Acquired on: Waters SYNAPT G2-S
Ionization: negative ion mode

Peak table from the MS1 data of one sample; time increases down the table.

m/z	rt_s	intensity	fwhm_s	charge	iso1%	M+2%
628.172	146	1.2e3	3	-	-	-
361.116	146	9.5e2	11	-	-	-
838.154	146	8.9e2	6	1	43	-
245.140	146	8.6e2	10	-	-	-
261.134	146	6.8e2	7	-	-	-
245.546	146	4.5e2	17	-	-	-
324.969	146	4.1e2	5	-	-	-
346.135	146	3.4e2	6	-	-	-
171.103	147	3.7e3	4	-	-	-
565.122	147	3.3e3	4	1	32	-
279.019	147	3.0e3	4	-	-	-
528.987	147	1.5e3	8	-	-	-
511.057	147	1.3e3	9	1	33	-
249.011	147	4.3e2	15	-	-	-
268.992	147	4.3e2	17	-	-	-
468.190	147	2.7e2	11	-	-	-
337.039	148	3.9e3	17	1	22	-
132.030	148	3.8e3	4	-	-	-
212.093	148	3.3e3	3	-	-	-
495.977	148	3.0e3	7	1	14	12
399.040	148	1.2e3	8	-	-	-
282.969	148	1.1e3	21	-	-	-
276.092	148	1.0e3	4	-	-	-
333.156	148	8.8e2	4	-	-	-
364.962	148	8.6e2	20	-	-	-
177.056	148	7.3e2	5	-	-	-
286.131	148	5.9e2	7	-	-	-
510.044	148	3.5e2	15	-	-	-
239.072	148	3.3e2	16	-	-	-
245.526	148	2.9e2	11	-	-	-
446.995	149	4.2e3	8	-	-	-
295.130	149	3.6e3	4	1	15	-
537.200	149	1.3e3	3	-	-	-
389.146	149	8.9e2	6	-	-	-
257.013	149	8.6e2	32	-	-	-
429.215	149	7.7e2	5	-	-	-
462.969	149	7.5e2	9	-	-	-
304.085	149	6.6e2	3	-	-	-
513.110	149	6.2e2	6	-	-	-
448.996	149	5.5e2	9	-	-	-
